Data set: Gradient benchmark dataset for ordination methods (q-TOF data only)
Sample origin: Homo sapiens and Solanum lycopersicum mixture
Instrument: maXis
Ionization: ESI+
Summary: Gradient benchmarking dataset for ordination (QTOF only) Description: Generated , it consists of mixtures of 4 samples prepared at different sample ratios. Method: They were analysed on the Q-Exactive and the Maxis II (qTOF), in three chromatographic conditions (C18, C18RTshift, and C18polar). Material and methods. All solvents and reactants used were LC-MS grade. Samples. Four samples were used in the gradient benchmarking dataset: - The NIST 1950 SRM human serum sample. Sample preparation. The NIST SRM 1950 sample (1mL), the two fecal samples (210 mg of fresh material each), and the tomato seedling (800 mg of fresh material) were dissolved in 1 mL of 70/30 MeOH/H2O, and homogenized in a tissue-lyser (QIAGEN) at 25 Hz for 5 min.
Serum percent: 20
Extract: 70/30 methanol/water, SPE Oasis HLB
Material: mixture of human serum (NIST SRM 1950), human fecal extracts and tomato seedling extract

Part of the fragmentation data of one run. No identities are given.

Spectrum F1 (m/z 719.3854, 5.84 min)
Product m/z	RelativeIntensity
147.0773	2
174.0885	2
183.0476	2
185.1340	2
193.1180	2
203.0556	2
207.0963	2
243.0841	2
251.1244	3
307.2265	2
313.1776	3
335.2259	2
343.2229	4
379.1327	2
397.3032	2
399.2076	2
419.2891	2
443.2119	2
469.1963	8
470.2092	3
491.2631	21
492.2675	8
557.3462	2
717.3684	2
717.4534	2
719.3958	100

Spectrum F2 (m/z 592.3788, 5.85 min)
Product m/z	RelativeIntensity
95.0609	7
95.0836	3
112.0843	4
115.0818	3
131.0847	3
157.0950	7
158.0787	3
158.1010	3
180.1051	3
182.0924	9
199.1201	18
200.1006	9
205.1220	4
217.1295	100
218.1339	7
243.0918	3
261.0977	6
273.1411	3
286.1500	3
293.1486	4
294.0847	3
320.1355	13
335.1916	3
337.2330	3
367.2531	3
367.2873	5
575.3608	3
590.4172	3

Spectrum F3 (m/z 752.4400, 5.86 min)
Product m/z	RelativeIntensity
111.1177	2
123.0469	1
144.0088	2
162.0212	13
163.0305	1
165.0899	28
166.0935	4
179.0148	1
179.0471	55
180.0480	5
181.0478	3
205.0611	1
205.1208	3
215.0505	2
233.0572	19
234.0642	2
245.0600	2
290.0850	3
291.0645	2
308.0899	100
309.0945	11
310.0889	4
311.0689	1
319.2074	2
393.2614	2
426.3490	3
427.3513	6
428.3629	2

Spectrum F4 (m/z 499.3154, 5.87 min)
Product m/z	RelativeIntensity
93.0610	3
95.0838	4
104.1053	25
121.1001	4
124.9971	8
144.0826	3
159.1178	3
166.0854	3
173.1355	3
184.0729	100
185.0726	9
189.1606	6
201.1627	4
202.0201	3
247.1704	4
259.2466	3
263.2328	4
313.2699	6
337.2730	24
339.2881	13
350.2504	3
379.2898	4
415.3143	9
459.2483	19
469.3635	8
475.2124	4
497.3181	5
497.3606	11

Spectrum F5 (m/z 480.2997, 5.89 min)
Product m/z	RelativeIntensity
93.0677	1
95.0851	5
97.1007	2
98.9824	3
109.1021	2
111.1154	2
121.1003	4
135.1172	5
137.0991	2
144.0777	2
149.1275	3
151.1457	3
155.0081	5
165.0898	47
166.0932	8
173.0189	4
177.0890	2
198.0598	2
205.1199	6
216.0677	2
265.2537	6
308.2942	17
309.2996	3
339.2130	1
339.2890	100
340.2912	22
341.2896	4
348.2918	2

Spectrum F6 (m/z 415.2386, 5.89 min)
Product m/z	RelativeIntensity
95.0845	13
107.0836	8
109.0983	7
115.0615	8
119.0820	13
121.0612	9
127.1134	7
131.0848	13
135.1174	12
137.1337	7
145.0649	11
147.1120	7
149.0157	8
149.1270	19
154.0481	9
157.0998	19
159.1201	10
163.1466	8
165.0901	15
171.1141	9
185.1333	7
187.1475	10
216.1519	9
249.1863	8
253.1987	8
313.2120	100
315.2165	14
355.2215	25

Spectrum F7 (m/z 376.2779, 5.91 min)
Product m/z	RelativeIntensity
95.0473	4
107.0481	8
109.0993	5
111.0421	3
120.0846	3
123.0429	100
124.0446	5
128.0648	3
128.1064	3
133.0652	3
135.1137	2
137.1326	3
145.0597	3
145.0993	3
147.0751	2
149.0585	21
149.0942	2
151.0732	3
162.0973	2
163.0537	3
163.0733	15
163.1459	2
173.1308	3
177.0918	5
189.0890	5
257.1882	2
303.1970	9
357.2800	2

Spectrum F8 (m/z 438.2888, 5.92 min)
Product m/z	RelativeIntensity
95.0851	2
105.0672	2
107.0827	2
109.0970	2
112.0775	3
123.1171	2
155.0110	5
158.0937	3
159.1145	2
189.1631	3
191.1083	2
213.1666	3
215.1791	3
229.1909	4
243.2104	2
253.1966	2
263.1734	2
266.2296	3
266.2832	100
267.2875	18
268.2958	2
284.2941	23
285.3034	4
339.2198	3
364.2583	6
365.2594	3
391.3315	2
420.2881	3

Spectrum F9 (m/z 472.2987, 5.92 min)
Product m/z	RelativeIntensity
85.0253	2
98.9839	7
109.0992	3
134.0592	9
134.9821	3
137.1340	2
144.0796	2
144.0961	2
147.1135	2
153.0396	4
155.0089	10
160.0394	12
161.0437	2
165.0881	7
178.0496	45
179.0508	4
190.9681	1
196.0603	100
197.0636	10
205.1252	2
337.2745	5
354.2349	1
372.2518	5
412.2820	3
423.2607	2
454.2921	3
470.3228	2
472.3018	10

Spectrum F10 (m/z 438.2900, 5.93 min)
Product m/z	RelativeIntensity
84.0761	1
98.9831	2
112.1135	1
116.0725	1
155.0107	4
158.0861	1
266.2835	100
267.2849	17
268.2905	2
284.2938	23
285.2974	4
364.2610	5
391.3260	1
420.2827	4
421.2924	1
438.2957	4

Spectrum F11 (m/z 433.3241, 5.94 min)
Product m/z	RelativeIntensity
105.0686	13
106.0504	12
107.0804	10
121.1010	10
123.0799	11
135.1138	12
137.0592	14
145.0611	12
145.1023	22
147.1154	24
149.1300	15
159.1160	23
161.1313	34
163.0706	11
173.1306	13
175.1483	29
187.1451	22
189.1626	60
199.1483	17
201.1669	12
213.1647	16
255.2113	14
271.2037	20
273.2220	14
283.2416	54
289.2156	100
290.2229	23
301.2513	37

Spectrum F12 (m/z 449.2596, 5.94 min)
Product m/z	RelativeIntensity
79.0543	7
93.0678	7
95.0831	21
105.0680	7
107.0850	7
109.0947	7
112.9990	73
121.0954	8
137.0596	7
137.1280	8
149.0931	39
149.1306	9
159.1146	8
163.1463	12
169.0265	24
174.1061	9
175.1139	12
175.1448	16
177.1626	13
178.0482	9
189.1263	29
189.1650	10
191.1062	8
196.0603	13
203.1407	10
263.2352	9
337.2737	100
338.2761	25

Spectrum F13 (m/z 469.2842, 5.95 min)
Product m/z	RelativeIntensity
97.0971	3
98.9825	38
111.1148	2
123.1200	1
131.0859	1
135.1180	2
138.0054	2
149.0966	7
150.1026	2
153.0433	2
155.0091	100
156.0101	3
165.0902	2
173.0233	2
178.0491	3
181.1018	2
184.0739	2
189.1283	4
189.1627	3
190.1250	2
191.1345	2
196.0591	10
229.0517	4
327.2860	2
328.2853	2
337.2705	4
338.2721	2
427.2795	2

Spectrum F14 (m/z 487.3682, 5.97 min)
Product m/z	RelativeIntensity
85.0249	3
121.1014	3
123.0430	3
135.0405	3
168.9530	4
170.9614	4
173.1298	3
184.0732	3
186.9647	3
187.0283	4
193.0481	4
204.9807	10
242.9854	4
253.0364	3
275.0997	3
318.2088	3
337.2001	11
339.1757	3
401.1488	3
401.1707	3
473.1905	3
484.3545	5
487.3744	100

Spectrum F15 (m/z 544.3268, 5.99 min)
Product m/z	RelativeIntensity
86.0954	2
104.1048	28
105.1090	1
146.9806	18
176.9931	1
184.0729	9
240.0996	2
265.2496	1
339.2151	2
339.2889	19
340.2922	5
441.2406	2
475.2110	2
485.2628	100
486.2682	24
487.2718	5
504.3455	3
544.3347	7

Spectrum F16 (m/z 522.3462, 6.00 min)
Product m/z	RelativeIntensity
86.0945	2
104.1054	16
124.9983	6
166.0616	1
184.0722	100
185.0756	5
258.1098	2
339.2883	3
504.3445	4
522.3538	11

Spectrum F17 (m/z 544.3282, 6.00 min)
Product m/z	RelativeIntensity
86.0956	3
104.1055	27
105.1099	2
146.9806	24
176.9913	2
184.0723	6
216.9773	1
240.0991	1
339.2265	1
339.2877	20
340.2910	4
341.2916	1
441.2352	3
475.2090	1
485.2626	100
486.2663	26
487.2676	5
504.3450	3
505.3490	1
544.3359	10

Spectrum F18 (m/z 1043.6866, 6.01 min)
Product m/z	RelativeIntensity
104.1051	10
184.0720	21
185.0755	1
504.3445	5
505.3456	1
522.3547	100
523.3584	27
524.3591	5
536.3677	1

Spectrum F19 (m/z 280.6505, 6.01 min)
Product m/z	RelativeIntensity
86.0947	5
95.0874	4
98.9834	4
104.1050	51
112.9893	20
118.9179	8
123.1165	4
124.9972	24
130.9982	9
135.9217	3
136.9296	20
149.0075	9
154.9388	12
162.9445	18
163.0158	5
166.0643	4
172.9511	13
180.9560	17
184.0719	100
185.0747	9
190.9616	20
192.9559	11
198.9665	19
210.9648	13
214.9613	3
216.9766	21
228.9791	16
258.0407	4

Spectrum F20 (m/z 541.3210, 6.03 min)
Product m/z	RelativeIntensity
86.0947	5
104.1056	55
124.9995	2
144.0791	18
146.9805	16
162.9451	2
184.0723	12
198.9667	2
216.9753	2
236.2398	2
240.0975	5
248.2446	2
334.9531	2
339.2197	4
339.2894	27
340.2913	3
379.3109	5
380.3153	2
441.2371	5
445.1994	3
457.2027	3
475.2149	8
476.2149	2
485.2624	100
486.2651	6
504.2798	3
504.3428	7
505.3497	5

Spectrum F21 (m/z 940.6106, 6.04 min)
Product m/z	RelativeIntensity
104.1055	33
105.1068	1
184.0732	12
318.1310	1
339.2935	3
485.2634	53
486.2668	21
487.2655	2
487.3640	1
504.3403	4
505.3502	1
522.3546	18
523.3578	5
524.3477	1
533.3269	1
544.2244	2
544.3364	100
545.3389	28
546.3491	4

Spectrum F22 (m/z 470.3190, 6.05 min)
Product m/z	RelativeIntensity
85.0261	100
91.0529	36
98.9817	79
105.0677	22
117.0671	13
119.0825	19
121.0632	10
129.0704	18
131.0848	24
133.0998	20
143.0861	10
144.0990	24
145.1010	31
149.1329	15
155.0081	61
161.1306	19
173.0231	14
173.0954	12
175.1442	23
183.0668	16
187.1490	16
189.1622	18
201.1641	10
235.1674	12
327.2879	57
328.2876	11
425.3415	22
470.3251	54

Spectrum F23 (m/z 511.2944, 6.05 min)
Product m/z	RelativeIntensity
93.0689	2
95.0842	1
97.0627	1
97.1010	2
98.9823	8
104.1049	1
107.0849	2
109.1002	2
121.0998	2
123.1163	2
124.9958	1
135.1148	6
149.1311	4
155.0088	11
156.0098	1
173.0204	7
184.0740	20
229.0469	1
247.0568	4
247.2378	3
265.2524	8
266.2561	2
339.2874	100
340.2906	25
341.2909	3

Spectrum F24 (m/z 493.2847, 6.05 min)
Product m/z	RelativeIntensity
95.0803	11
98.9788	10
104.1024	12
110.1082	6
121.0982	9
125.0008	6
149.0944	7
149.1313	11
155.0105	43
156.0435	7
158.9780	7
165.0934	31
176.9943	8
184.0720	100
187.1503	7
195.0022	9
202.0530	6
204.9767	8
211.0423	11
229.0473	7
247.2474	7
265.2522	16
313.2788	7
339.2143	11
339.2886	53
340.2882	21
475.2841	6
491.2735	7

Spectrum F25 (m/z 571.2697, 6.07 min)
Product m/z	RelativeIntensity
112.0742	53
135.0445	11
140.1049	12
166.0892	14
166.1240	10
173.0590	11
175.0408	10
192.1007	68
193.1049	11
201.0548	42
223.0744	15
225.0547	34
226.0571	13
251.0684	42
255.0648	29
310.1439	55
319.0984	12
336.1577	27
337.1689	12
338.1374	42
345.1100	27
373.1061	64
374.1078	14
401.1010	33
458.1909	34
459.2027	12
486.1917	100
487.1947	29

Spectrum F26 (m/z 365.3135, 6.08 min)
Product m/z	RelativeIntensity
95.0823	8
129.0680	12
141.0706	13
145.0941	10
155.0871	15
159.1155	9
169.1003	31
170.1072	59
171.1142	39
182.1066	17
183.1144	30
184.1252	16
185.1304	18
195.1167	14
196.1287	25
197.1315	11
209.1330	9
210.1380	29
211.1473	100
212.1482	11
237.1615	21
252.1846	27
253.1925	24
283.2404	50
297.2599	23
309.2556	29
323.2658	10
347.2568	13

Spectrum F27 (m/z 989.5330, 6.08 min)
Product m/z	RelativeIntensity
85.0272	1
104.1069	2
109.0221	1
155.0711	1
184.0735	6
229.0554	1
308.1227	7
339.2946	3
415.2418	2
419.1755	1
419.2758	52
420.2812	8
421.2844	2
485.2719	1
501.3546	1
504.3451	2
522.2911	2
522.3552	15
523.3553	3
534.2830	1
544.3416	2
555.2839	1
593.1547	2
593.2634	100
594.2620	36
595.2710	6
596.2698	1

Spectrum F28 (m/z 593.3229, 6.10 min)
Product m/z	RelativeIntensity
179.1031	1
180.1009	46
181.1034	6
183.1129	1
184.0717	1
263.2019	1
273.1622	2
279.2238	1
299.1317	2
300.1671	1
301.0038	1
301.0821	1
301.1544	100
302.1585	18
303.1616	4
308.1211	7
309.1278	2
317.2068	1
351.1873	1
466.2324	6
467.2425	2
468.2329	1
470.2535	1
591.3682	1

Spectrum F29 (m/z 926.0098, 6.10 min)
Product m/z	RelativeIntensity
171.1111	27
183.1460	11
203.1404	15
228.1404	13
260.1589	10
274.0841	23
313.1839	11
343.1435	24
359.2407	10
371.1381	76
372.1448	21
456.2305	21
483.2915	11
484.2220	100
485.2223	38
486.2314	11
491.2737	13
597.3073	59
598.3033	31
668.3376	27
669.3473	13
683.3958	12
739.3823	16
740.3830	10
754.4438	12
810.4172	16
825.4799	15
896.5200	10

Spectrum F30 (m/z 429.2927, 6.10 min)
Product m/z	RelativeIntensity
121.0638	16
145.0994	20
147.1151	16
149.0959	35
163.1116	16
165.1260	16
173.0970	21
173.1314	16
181.1227	30
183.1193	14
185.1312	28
193.1236	16
199.1479	17
201.1631	17
203.1425	17
209.1315	15
211.1469	18
225.1675	13
229.1582	32
267.1743	58
285.1834	38
297.2196	27
315.2326	26
393.2789	44
394.2821	15
411.2897	100
412.2939	23
429.2941	20

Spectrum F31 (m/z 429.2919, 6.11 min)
Product m/z	RelativeIntensity
107.0848	18
109.0635	21
121.0636	27
145.0997	21
147.1154	23
159.0796	16
161.1316	21
163.1104	16
165.1269	27
173.0936	29
181.1201	22
183.1161	16
185.1310	25
187.1480	18
199.1480	17
211.1450	16
229.1580	42
249.1620	16
267.1724	47
279.2093	17
285.1838	34
297.2193	19
315.2321	30
393.2764	51
394.2794	17
411.2889	100
412.2925	30
429.2979	22

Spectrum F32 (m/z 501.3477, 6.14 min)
Product m/z	RelativeIntensity
184.0701	2
204.9791	1
217.0507	1
323.2175	1
327.1839	1
327.2867	6
328.2919	4
340.2970	4
351.1862	1
469.3594	1
498.3329	1
499.2992	1
499.3740	13
501.3542	100

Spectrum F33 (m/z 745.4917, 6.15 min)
Product m/z	RelativeIntensity
155.0733	5
184.0720	5
185.1328	8
292.1445	5
317.2059	100
318.2129	19
319.1887	4
321.2363	15
336.1657	4
393.2680	6
411.2887	5
415.2361	5
419.2771	6
429.2790	5
622.0355	6
649.4512	11
650.4649	9
743.3818	6

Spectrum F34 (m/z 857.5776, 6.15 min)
Product m/z	RelativeIntensity
123.0457	6
285.1839	5
297.2200	6
315.2305	31
316.2346	4
353.2047	4
371.1824	4
379.1843	4
411.2836	18
412.3040	5
429.2999	100
430.3029	26
431.3082	4
501.3648	6

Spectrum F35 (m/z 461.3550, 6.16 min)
Product m/z	RelativeIntensity
105.0676	8
107.0847	6
109.0974	11
121.1000	15
126.0916	6
137.0920	11
145.1039	7
147.1136	6
149.0915	10
155.0126	6
159.1163	8
165.0894	100
175.0741	7
177.0950	20
179.0729	7
188.1509	6
189.1281	13
191.1051	26
201.1675	11
205.1212	13
216.1198	6
217.1160	6
219.0981	11
231.1364	10
232.1425	10
268.0412	6
413.2363	8
461.3513	6

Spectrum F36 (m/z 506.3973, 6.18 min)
Product m/z	RelativeIntensity
104.1056	78
105.1082	4
132.1009	22
133.1048	3
145.0647	1
165.0914	1
177.0919	1
184.0700	5
351.1824	1
503.3649	1
506.4047	100

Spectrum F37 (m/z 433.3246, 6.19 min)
Product m/z	RelativeIntensity
113.0579	13
119.0841	15
121.1016	20
133.0994	13
137.0567	23
145.1034	19
147.1176	21
157.0985	15
159.1151	27
161.1300	24
171.1192	11
173.1299	18
175.1098	17
175.1462	12
177.0909	38
177.1263	15
187.1440	14
189.1622	24
213.1613	18
253.1965	100
255.2080	19
271.2052	75
272.2080	31
355.2127	16
375.2459	16
397.3084	52
398.3149	14
415.3202	11

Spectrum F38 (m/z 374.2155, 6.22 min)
Product m/z	RelativeIntensity
108.0822	8
111.0798	7
120.0785	14
130.0645	100
131.0731	7
151.1428	8
161.1310	7
173.0936	7
188.1075	11
189.1286	8
195.1395	7
207.1358	7
211.0893	10
213.1285	8
214.1444	7
216.1270	8
227.1188	9
227.1536	7
228.1346	11
229.1664	12
241.1350	13
245.1643	86
246.1687	10
257.1630	49
258.1756	6
333.1725	7
351.1902	8
372.2054	8

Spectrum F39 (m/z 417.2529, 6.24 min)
Product m/z	RelativeIntensity
107.0872	17
109.1016	18
119.0856	16
124.1232	15
135.1163	16
137.0592	100
147.1148	26
159.1169	18
163.0806	16
165.0944	18
171.0342	17
175.1458	17
177.0922	74
187.1407	19
191.1059	43
192.1143	16
193.0583	16
221.1687	15
255.2099	17
313.2114	49
315.2298	17
317.2351	15
319.1964	16
337.2088	38
351.1841	18
357.2390	39
415.2414	36

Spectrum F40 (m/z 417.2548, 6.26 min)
Product m/z	RelativeIntensity
95.0856	21
109.0970	21
121.0986	24
133.0983	44
137.0613	100
138.0580	18
145.1003	18
147.1173	18
161.1290	34
163.0776	48
177.0889	52
184.0269	17
187.1558	19
215.1839	20
218.1481	18
301.2607	22
313.2147	41
315.2288	37
317.2361	24
337.2068	50
338.2079	17
351.1906	18
357.2415	82
358.2501	20
359.2464	34
401.2728	22
415.2425	89
415.3046	21

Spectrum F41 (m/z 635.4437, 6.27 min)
Product m/z	RelativeIntensity
184.0758	5
221.1148	5
243.0904	8
244.0900	4
261.1020	12
279.0853	5
317.2057	15
319.1886	10
320.1958	10
321.2402	5
333.1382	4
335.1643	8
337.2035	82
338.2090	24
339.1953	11
340.1887	4
341.2064	5
352.1945	5
353.1811	9
355.2144	100
356.2191	24
357.2207	5
360.2202	5
369.1937	6
370.2001	5
373.1796	4
378.2222	6
633.4734	4

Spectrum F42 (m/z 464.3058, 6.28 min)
Product m/z	RelativeIntensity
84.0795	2
95.0881	2
98.0993	2
109.0975	2
133.1004	2
137.0957	2
138.1257	2
149.0925	4
151.0765	2
155.0103	5
159.9925	2
165.0883	2
184.0691	4
189.1268	3
203.1374	4
207.1024	2
217.1181	2
292.2982	100
293.3043	15
295.1918	2
310.2657	2
310.3109	22
311.3117	5
333.1751	2
390.2730	9
391.2883	2
446.3009	3
448.3047	2

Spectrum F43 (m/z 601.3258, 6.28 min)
Product m/z	RelativeIntensity
93.0711	1
95.0834	2
96.0878	2
98.9824	5
109.1014	2
127.1492	1
149.1255	2
155.0091	18
155.0788	1
173.0221	2
193.1222	2
221.1540	2
261.0362	4
267.2646	5
268.2745	2
307.1672	2
309.1330	3
317.0681	3
317.2086	2
335.0691	1
337.2018	3
341.3045	100
342.3092	30
343.3130	5
345.2838	1
351.1798	3
421.2763	2
543.2823	2

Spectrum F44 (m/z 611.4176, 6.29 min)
Product m/z	RelativeIntensity
124.0388	4
189.1623	5
211.1015	4
243.2057	4
277.1116	5
317.2083	100
318.2154	23
320.1683	5
320.2566	18
351.1900	5
567.3085	5
611.4112	7

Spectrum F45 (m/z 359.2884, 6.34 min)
Product m/z	RelativeIntensity
91.0508	16
93.0681	24
95.0835	44
107.0853	52
109.0993	23
119.0832	21
121.0984	93
122.1036	15
123.1161	15
133.0988	30
135.0789	15
135.1159	100
136.1179	14
147.1154	38
149.0917	16
149.1304	81
151.1112	14
153.0888	15
161.1299	26
163.1470	30
175.1464	14
177.1253	14
177.1642	23
187.1476	17
189.1627	27
191.1425	16
195.1393	33
249.1859	16

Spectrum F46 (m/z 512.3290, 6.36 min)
Product m/z	RelativeIntensity
104.1053	35
121.1001	23
133.1001	18
135.1156	31
136.0370	43
147.1138	17
149.1315	40
154.0480	22
159.1162	17
161.1308	23
163.1114	25
163.1481	30
175.1467	24
177.1271	37
184.0726	100
187.1470	16
189.1649	28
191.1440	22
213.1620	20
217.1941	17
218.0809	27
236.0926	69
250.1071	17
304.1552	18
323.2748	31
330.1691	18
341.2816	48
494.3263	70

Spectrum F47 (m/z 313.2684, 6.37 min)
Product m/z	RelativeIntensity
81.0675	18
91.0514	43
92.0553	11
93.0685	88
95.0835	100
97.0620	18
97.1000	14
105.0681	81
107.0847	50
108.0881	12
109.0987	72
110.1024	13
113.0589	33
119.0826	95
121.0989	78
123.1147	17
133.0999	84
135.1170	65
147.1164	47
149.1325	23
150.1352	11
161.1309	12
175.1491	10
219.2148	10
259.2350	15
277.2539	14
295.2603	14
296.2659	10

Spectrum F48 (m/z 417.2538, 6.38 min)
Product m/z	RelativeIntensity
107.0809	3
109.0964	2
133.0972	2
135.1142	5
137.0583	10
145.1005	3
147.1147	4
149.1307	2
159.1153	3
161.1322	3
177.0900	11
191.1078	5
201.1625	3
213.1655	4
227.1797	2
231.1758	2
255.2083	2
315.2276	13
316.2316	5
323.2725	4
339.2305	9
341.2769	2
357.2427	10
358.2505	3
370.3116	9
371.3141	2
387.3383	2
417.2596	100

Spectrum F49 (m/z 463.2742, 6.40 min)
Product m/z	RelativeIntensity
81.0697	4
93.0681	4
95.0874	4
98.9827	15
107.0823	4
109.1004	8
111.0824	3
122.1022	3
123.0770	4
123.1139	7
127.0107	5
133.1010	5
135.1136	6
137.1343	5
147.1161	6
151.0758	8
155.0110	13
161.1314	4
175.1476	6
183.0391	14
191.1051	8
201.0511	5
205.1175	4
245.2321	3
263.2331	8
337.2741	100
338.2769	6
463.2759	4

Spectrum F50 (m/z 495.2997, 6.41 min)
Product m/z	RelativeIntensity
95.0845	2
98.9831	50
104.1061	3
109.0997	6
124.9998	3
136.9924	2
155.0097	100
156.0131	7
157.0134	2
165.0892	5
167.0677	2
173.0203	7
184.0738	11
195.1036	2
196.0367	2
197.1371	2
211.0385	2
215.1782	3
216.1712	2
229.0439	6
237.1068	2
331.0912	2
335.2555	3
353.3106	2
354.3035	3
397.2390	2
433.2664	6
493.3283	2

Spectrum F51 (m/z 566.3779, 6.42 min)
Product m/z	RelativeIntensity
146.0558	2
151.0720	3
165.0900	100
166.0931	12
167.0956	1
177.0900	4
179.1087	2
191.1055	4
193.1189	1
203.1033	1
205.1220	7
219.1365	1
358.2814	2
371.2910	1
426.3547	2
427.3548	13
428.3616	4
